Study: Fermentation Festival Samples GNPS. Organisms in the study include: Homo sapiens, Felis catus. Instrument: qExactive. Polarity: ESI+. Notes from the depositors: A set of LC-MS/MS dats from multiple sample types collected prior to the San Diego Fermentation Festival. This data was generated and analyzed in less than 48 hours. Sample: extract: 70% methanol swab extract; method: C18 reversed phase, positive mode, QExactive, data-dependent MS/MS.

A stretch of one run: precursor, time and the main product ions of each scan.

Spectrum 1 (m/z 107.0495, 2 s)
++++ [> 60 %]: 105.0702 107.0494 | ++ [5–25 %]: 105.0452 | + [≤ 5 %]: 104.9722

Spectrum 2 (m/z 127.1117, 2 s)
++++ [> 60 %]: 109.1014 | +++ [25–60 %]: 109.0650 127.1118 | + [≤ 5 %]: 109.0285

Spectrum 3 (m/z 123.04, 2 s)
++++ [> 60 %]: 105.0339 | ++ [5–25 %]: 105.0447 105.0700 108.0574

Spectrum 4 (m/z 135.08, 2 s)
++++ [> 60 %]: 107.0858 | ++ [5–25 %]: 105.0703 107.0494 119.0857 135.0805 | + [≤ 5 %]: 109.0650 117.0700

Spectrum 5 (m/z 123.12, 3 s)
++++ [> 60 %]: 123.1169 | ++ [5–25 %]: 105.0338 | + [≤ 5 %]: 105.0703 108.0573 121.1012

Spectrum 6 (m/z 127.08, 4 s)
++++ [> 60 %]: 109.1014 | +++ [25–60 %]: 109.0653 | + [≤ 5 %]: 109.0290

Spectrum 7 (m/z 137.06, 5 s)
++++ [> 60 %]: 109.0650 137.0596 | +++ [25–60 %]: 109.1013 | ++ [5–25 %]: 119.0493 119.0857

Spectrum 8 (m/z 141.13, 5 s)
++++ [> 60 %]: 123.1169 | +++ [25–60 %]: 123.0810 141.1277 | ++ [5–25 %]: 111.0204 123.0439

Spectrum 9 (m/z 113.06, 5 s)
++++ [> 60 %]: 113.0600 113.0964 | ++ [5–25 %]: 113.0236 | + [≤ 5 %]: 113.0352

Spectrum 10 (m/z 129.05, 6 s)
++++ [> 60 %]: 111.0806 | ++ [5–25 %]: 101.0601 111.0444 111.1171

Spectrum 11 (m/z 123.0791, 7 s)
++++ [> 60 %]: 123.0801 | +++ [25–60 %]: 105.0337 | ++ [5–25 %]: 105.0448 108.0568

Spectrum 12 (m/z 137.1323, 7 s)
++++ [> 60 %]: 109.0650 137.1323 | ++ [5–25 %]: 109.1015 119.0493

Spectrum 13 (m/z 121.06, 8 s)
++++ [> 60 %]: 105.0702 | +++ [25–60 %]: 103.0545 | ++ [5–25 %]: 105.0449 119.0857

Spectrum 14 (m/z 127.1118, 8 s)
++++ [> 60 %]: 109.1014 | +++ [25–60 %]: 109.0651 127.1117 | ++ [5–25 %]: 109.0285

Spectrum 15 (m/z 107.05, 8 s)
++++ [> 60 %]: 105.0701 107.0494 | ++ [5–25 %]: 105.0448

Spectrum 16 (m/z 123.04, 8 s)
++++ [> 60 %]: 105.0337 | ++ [5–25 %]: 105.0700 108.0576 121.1011

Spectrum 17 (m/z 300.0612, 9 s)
++++ [> 60 %]: 300.0614 | ++ [5–25 %]: 286.0287 | + [≤ 5 %]: 136.0249 167.9721 239.8223 282.0524 284.0275

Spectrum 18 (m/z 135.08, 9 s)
++++ [> 60 %]: 107.0858 | ++ [5–25 %]: 105.0701 107.0494 119.0855 135.0805 | + [≤ 5 %]: 109.0649 117.0700

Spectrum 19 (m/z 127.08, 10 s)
++++ [> 60 %]: 109.1014 | +++ [25–60 %]: 109.0650 | ++ [5–25 %]: 109.0285

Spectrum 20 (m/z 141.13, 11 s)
++++ [> 60 %]: 123.1169 | +++ [25–60 %]: 123.0800 141.1273 | ++ [5–25 %]: 123.0443

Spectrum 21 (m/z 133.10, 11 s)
++++ [> 60 %]: 105.0702 133.1012 | ++ [5–25 %]: 115.0545 | + [≤ 5 %]: 103.0545 131.0852

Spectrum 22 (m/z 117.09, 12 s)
++++ [> 60 %]: 115.0545 117.0914 | ++ [5–25 %]: 107.7041

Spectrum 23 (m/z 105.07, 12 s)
++++ [> 60 %]: 105.0702 | ++ [5–25 %]: 103.0544

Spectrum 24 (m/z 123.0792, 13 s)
++++ [> 60 %]: 123.0800 | +++ [25–60 %]: 105.0337 | ++ [5–25 %]: 105.0448 108.0572

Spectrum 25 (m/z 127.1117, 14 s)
++++ [> 60 %]: 109.1014 | +++ [25–60 %]: 109.0651 127.1119 | ++ [5–25 %]: 109.0285

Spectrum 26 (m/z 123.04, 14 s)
++++ [> 60 %]: 105.0338 | ++ [5–25 %]: 108.0574 121.1013 | + [≤ 5 %]: 105.0700 105.0865

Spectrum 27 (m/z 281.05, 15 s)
++++ [> 60 %]: 281.0500 | +++ [25–60 %]: 266.9986 | ++ [5–25 %]: 109.8181 126.5093 168.7572

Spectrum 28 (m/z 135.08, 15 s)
++++ [> 60 %]: 107.0858 | ++ [5–25 %]: 105.0702 107.0493 119.0856 135.0804 | + [≤ 5 %]: 109.0650 117.0699

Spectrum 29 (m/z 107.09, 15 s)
++++ [> 60 %]: 105.0701 | ++ [5–25 %]: 105.0449

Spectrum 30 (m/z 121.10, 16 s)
++++ [> 60 %]: 121.1013 | +++ [25–60 %]: 105.0702 | ++ [5–25 %]: 103.0545 105.0451 119.0859

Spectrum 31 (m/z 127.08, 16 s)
++++ [> 60 %]: 109.1015 | +++ [25–60 %]: 109.0651 | ++ [5–25 %]: 109.0286

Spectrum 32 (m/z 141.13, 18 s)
++++ [> 60 %]: 123.1169 | +++ [25–60 %]: 123.0806 141.1272 | ++ [5–25 %]: 123.0443 | + [≤ 5 %]: 113.0424

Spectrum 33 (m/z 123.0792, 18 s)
++++ [> 60 %]: 123.0801 | +++ [25–60 %]: 105.0338 | ++ [5–25 %]: 108.0573 | + [≤ 5 %]: 105.0698

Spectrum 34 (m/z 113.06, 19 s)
++++ [> 60 %]: 113.0599 | + [≤ 5 %]: 105.0140

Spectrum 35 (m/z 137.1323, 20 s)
++++ [> 60 %]: 109.0651 137.1323 | ++ [5–25 %]: 109.1013 119.0492 | + [≤ 5 %]: 119.0858

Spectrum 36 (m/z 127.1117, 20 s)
++++ [> 60 %]: 109.1014 | +++ [25–60 %]: 109.0650 127.1119 | ++ [5–25 %]: 109.0284

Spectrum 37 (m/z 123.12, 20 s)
++++ [> 60 %]: 123.1169 | ++ [5–25 %]: 105.0337 | + [≤ 5 %]: 105.0700 108.0574

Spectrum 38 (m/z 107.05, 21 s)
++++ [> 60 %]: 105.0701 107.0494 | ++ [5–25 %]: 105.0450

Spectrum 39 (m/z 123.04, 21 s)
++++ [> 60 %]: 105.0338 | ++ [5–25 %]: 105.0451 105.0702 108.0570

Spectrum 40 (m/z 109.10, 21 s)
++++ [> 60 %]: 109.1014 | + [≤ 5 %]: 107.0494 107.0857

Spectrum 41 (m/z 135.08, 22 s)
++++ [> 60 %]: 107.0858 | ++ [5–25 %]: 105.0701 107.0493 109.0653 119.0857 135.0802 | + [≤ 5 %]: 117.0699

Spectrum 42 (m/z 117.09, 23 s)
++++ [> 60 %]: 115.0546 117.0909

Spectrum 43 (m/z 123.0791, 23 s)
++++ [> 60 %]: 105.0338 123.0803 | + [≤ 5 %]: 105.0704 108.0576

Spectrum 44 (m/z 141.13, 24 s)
++++ [> 60 %]: 123.1169 | +++ [25–60 %]: 123.0806 141.1275 | ++ [5–25 %]: 113.0606 113.0965

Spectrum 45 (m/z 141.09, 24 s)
++++ [> 60 %]: 123.1170 | +++ [25–60 %]: 123.0803 141.0910 | ++ [5–25 %]: 113.0599 123.0436

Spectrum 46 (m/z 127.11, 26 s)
++++ [> 60 %]: 109.1014 | +++ [25–60 %]: 109.0651 127.1114 | ++ [5–25 %]: 109.0288

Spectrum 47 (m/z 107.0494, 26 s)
++++ [> 60 %]: 105.0702 107.0494 | ++ [5–25 %]: 105.0450

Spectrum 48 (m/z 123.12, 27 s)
++++ [> 60 %]: 123.1169 | +++ [25–60 %]: 105.0338 | + [≤ 5 %]: 105.0700 108.0573 121.1012

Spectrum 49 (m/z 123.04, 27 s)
++++ [> 60 %]: 105.0338 | ++ [5–25 %]: 105.0451 105.0702 108.0573

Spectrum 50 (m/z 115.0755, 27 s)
++++ [> 60 %]: 115.0755 | +++ [25–60 %]: 115.0948 | ++ [5–25 %]: 115.0392 115.1119 | + [≤ 5 %]: 115.0499

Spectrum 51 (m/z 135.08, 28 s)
++++ [> 60 %]: 107.0858 | ++ [5–25 %]: 105.0702 107.0494 119.0858 135.0804 | + [≤ 5 %]: 109.0649 117.0698

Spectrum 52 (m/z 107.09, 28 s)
++++ [> 60 %]: 105.0702 | ++ [5–25 %]: 105.0452 | + [≤ 5 %]: 102.0983

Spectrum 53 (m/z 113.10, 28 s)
++++ [> 60 %]: 113.0963 | + [≤ 5 %]: 101.8611

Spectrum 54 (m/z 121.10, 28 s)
++++ [> 60 %]: 121.1012 | +++ [25–60 %]: 103.0545 105.0702 | ++ [5–25 %]: 105.0452 119.0858

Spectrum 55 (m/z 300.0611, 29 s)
++++ [> 60 %]: 300.0617 | ++ [5–25 %]: 282.0527 286.0303 | + [≤ 5 %]: 158.2978 262.3856

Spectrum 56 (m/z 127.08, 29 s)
++++ [> 60 %]: 109.1014 | +++ [25–60 %]: 109.0650 | ++ [5–25 %]: 109.0287

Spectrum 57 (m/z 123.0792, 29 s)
++++ [> 60 %]: 105.0339 123.0800 | ++ [5–25 %]: 105.0702 108.0572 | + [≤ 5 %]: 121.1009

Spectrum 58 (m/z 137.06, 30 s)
++++ [> 60 %]: 109.0650 137.0596 | +++ [25–60 %]: 109.1016 | ++ [5–25 %]: 119.0493

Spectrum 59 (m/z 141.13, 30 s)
++++ [> 60 %]: 123.1168 | +++ [25–60 %]: 123.0808 141.1272 | ++ [5–25 %]: 113.0599

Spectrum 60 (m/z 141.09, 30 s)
++++ [> 60 %]: 123.1168 | +++ [25–60 %]: 123.0805 141.0911 | ++ [5–25 %]: 113.0961 123.0443

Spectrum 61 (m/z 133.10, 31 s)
++++ [> 60 %]: 105.0702 133.1012 | ++ [5–25 %]: 115.0543 131.0850 | + [≤ 5 %]: 103.0545

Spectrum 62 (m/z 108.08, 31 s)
++++ [> 60 %]: 108.0810 | ++ [5–25 %]: 106.0738

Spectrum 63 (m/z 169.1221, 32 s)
++++ [> 60 %]: 107.0858 | +++ [25–60 %]: 151.1116 | ++ [5–25 %]: 105.0701 109.0288 109.0652 109.1014 123.1169 133.1011 141.0545 169.1221

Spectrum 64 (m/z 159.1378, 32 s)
++++ [> 60 %]: 128.9507 | +++ [25–60 %]: 135.9452 146.9611 | ++ [5–25 %]: 107.9506 112.9668 113.9638 117.9595 125.9610 153.9556 | + [≤ 5 %]: 117.9348

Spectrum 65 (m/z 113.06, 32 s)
++++ [> 60 %]: 113.0599 | + [≤ 5 %]: 107.9618

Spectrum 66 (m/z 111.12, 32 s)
++++ [> 60 %]: 102.9565 | +++ [25–60 %]: 106.0154

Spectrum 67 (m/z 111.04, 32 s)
++++ [> 60 %]: 102.9566 | ++ [5–25 %]: 101.9488

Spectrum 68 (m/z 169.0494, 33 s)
++++ [> 60 %]: 141.0545 169.0493 | +++ [25–60 %]: 109.0286 | ++ [5–25 %]: 107.0857 109.0650 111.0078 123.0806 126.0311 151.0752 154.0259

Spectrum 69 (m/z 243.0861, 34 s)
++++ [> 60 %]: 140.0466 155.0701 181.0493 | +++ [25–60 %]: 165.0546 193.0495 207.0649 215.0586 | ++ [5–25 %]: 123.0443 137.0596 195.0652

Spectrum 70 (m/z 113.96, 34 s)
++++ [> 60 %]: 113.9638 | + [≤ 5 %]: 108.9584

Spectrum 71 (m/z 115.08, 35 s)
++++ [> 60 %]: 115.0755 | +++ [25–60 %]: 115.0947 | ++ [5–25 %]: 114.9721 | + [≤ 5 %]: 114.9639 115.0394 115.0547 115.1235

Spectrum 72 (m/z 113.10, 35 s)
++++ [> 60 %]: 113.0963 | ++ [5–25 %]: 113.0235 113.0600 | + [≤ 5 %]: 112.9664 113.0000

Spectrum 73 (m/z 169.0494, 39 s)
++++ [> 60 %]: 141.0545 169.0494 | +++ [25–60 %]: 109.0287 | ++ [5–25 %]: 107.0858 109.0650 111.0079 123.0805 126.0312 151.0752 154.0260

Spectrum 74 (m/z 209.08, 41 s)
++++ [> 60 %]: 209.0783 | +++ [25–60 %]: 123.0805 151.0752 | ++ [5–25 %]: 107.0858 109.0652 121.1015 149.0593 149.0963 151.1114 203.9380

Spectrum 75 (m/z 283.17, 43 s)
++++ [> 60 %]: 133.0859 265.1407 | ++ [5–25 %]: 177.1121 225.1100 247.1320

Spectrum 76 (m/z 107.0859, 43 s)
++++ [> 60 %]: 107.0858 | +++ [25–60 %]: 105.0702 | + [≤ 5 %]: 105.0451

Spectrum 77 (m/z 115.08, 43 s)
++++ [> 60 %]: 115.0755 | +++ [25–60 %]: 114.9712 115.0944 | + [≤ 5 %]: 115.0549

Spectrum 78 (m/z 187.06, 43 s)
++++ [> 60 %]: 155.0337 | +++ [25–60 %]: 123.0805 127.0390 | ++ [5–25 %]: 105.0702 141.0544 141.0908 151.0753 169.0857 187.0603 | + [≤ 5 %]: 109.0287

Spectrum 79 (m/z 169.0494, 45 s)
++++ [> 60 %]: 141.0544 169.0493 | +++ [25–60 %]: 109.0286 | ++ [5–25 %]: 107.0858 109.0650 111.0442 123.0805 126.0311 154.0258 | + [≤ 5 %]: 111.0078

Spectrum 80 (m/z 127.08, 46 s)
++++ [> 60 %]: 109.0650 109.1014 | +++ [25–60 %]: 116.9661 | ++ [5–25 %]: 109.0287

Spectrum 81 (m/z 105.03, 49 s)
++++ [> 60 %]: 105.0338 | + [≤ 5 %]: 103.0545

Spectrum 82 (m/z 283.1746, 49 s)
++++ [> 60 %]: 133.0859 | +++ [25–60 %]: 265.1408 | ++ [5–25 %]: 177.1120 | + [≤ 5 %]: 151.0959 195.1219 205.1233 225.1093 239.1482 247.1325

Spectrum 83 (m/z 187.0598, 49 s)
++++ [> 60 %]: 155.0338 | +++ [25–60 %]: 127.0390 | ++ [5–25 %]: 109.0286 123.0805 141.0545 151.0753 | + [≤ 5 %]: 141.0910 169.0493 169.0860 187.0600

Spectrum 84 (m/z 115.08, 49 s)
++++ [> 60 %]: 106.9902

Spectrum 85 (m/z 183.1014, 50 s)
++++ [> 60 %]: 113.9639 123.0805 125.0598 137.0960 165.0909 183.1013 | +++ [25–60 %]: 119.0858 147.0803 | ++ [5–25 %]: 141.9586 155.1066

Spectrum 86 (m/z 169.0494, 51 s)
++++ [> 60 %]: 141.0545 169.0493 | +++ [25–60 %]: 109.0286 | ++ [5–25 %]: 109.0650 111.0078 111.0442 123.0805 126.0311 154.0259 | + [≤ 5 %]: 151.0750

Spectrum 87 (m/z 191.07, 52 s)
++++ [> 60 %]: 167.9769 | +++ [25–60 %]: 116.9664 139.9820 | ++ [5–25 %]: 154.9690 173.0957 191.0680 | + [≤ 5 %]: 105.9634 131.0858 145.0647 145.1009

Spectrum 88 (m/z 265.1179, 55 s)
++++ [> 60 %]: 130.0499 | ++ [5–25 %]: 129.0659 136.0756 147.0762 | + [≤ 5 %]: 101.0713

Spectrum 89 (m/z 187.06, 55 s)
++++ [> 60 %]: 155.0337 | +++ [25–60 %]: 127.0390 | ++ [5–25 %]: 123.0806 141.0545 151.0753 | + [≤ 5 %]: 109.0286 141.0908 169.0495 169.0856 187.0603

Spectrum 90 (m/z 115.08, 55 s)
++++ [> 60 %]: 115.0755 | +++ [25–60 %]: 114.9712 115.0949 | + [≤ 5 %]: 115.0395 115.1238

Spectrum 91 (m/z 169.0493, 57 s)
++++ [> 60 %]: 141.0545 169.0494 | +++ [25–60 %]: 109.0286 | ++ [5–25 %]: 111.0079 111.0443 125.0597 126.0312 154.0257 | + [≤ 5 %]: 107.0857 123.0805

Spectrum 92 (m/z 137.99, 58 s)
++++ [> 60 %]: 114.9710 137.9867 | + [≤ 5 %]: 116.9663

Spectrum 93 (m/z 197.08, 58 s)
++++ [> 60 %]: 151.0388 | +++ [25–60 %]: 125.0597 179.0701 197.0800 | ++ [5–25 %]: 119.0856 133.1010 137.0960 151.0749 151.1113 179.1061

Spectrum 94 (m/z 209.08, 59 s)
++++ [> 60 %]: 209.0784 | ++ [5–25 %]: 109.0651 123.0804 133.1012 149.0598 149.0960 151.1113 163.1116 191.1071 194.0570

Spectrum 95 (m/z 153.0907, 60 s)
++++ [> 60 %]: 111.0442 125.0597 | +++ [25–60 %]: 107.0858 135.0804 153.0908 | ++ [5–25 %]: 109.1013 110.0365 111.0805 125.0960 135.1166

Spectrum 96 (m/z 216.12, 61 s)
++++ [> 60 %]: 181.0857 | ++ [5–25 %]: 135.0803 139.0753 153.0907 163.0751 192.9481 198.1480 199.0964 | + [≤ 5 %]: 111.0806

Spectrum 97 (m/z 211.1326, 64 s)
++++ [> 60 %]: 109.0651 135.0804 169.1221 | +++ [25–60 %]: 133.1013 151.1116 153.0908 193.1213 200.9183 | ++ [5–25 %]: 123.0805 175.1115

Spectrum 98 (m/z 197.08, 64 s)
++++ [> 60 %]: 151.0389 | +++ [25–60 %]: 125.0598 179.0701 | ++ [5–25 %]: 133.1013 137.0960 151.0750 151.1118 179.1059 197.0803 | + [≤ 5 %]: 161.0954

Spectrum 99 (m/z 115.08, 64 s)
++++ [> 60 %]: 115.0755 | +++ [25–60 %]: 114.9713 115.0948 | ++ [5–25 %]: 115.0391 | + [≤ 5 %]: 115.1223

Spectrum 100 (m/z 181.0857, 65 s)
++++ [> 60 %]: 135.0804 163.0752 181.0856 | +++ [25–60 %]: 139.9821 | ++ [5–25 %]: 107.0857 111.0807 121.0649 121.1012 123.0806 153.0908
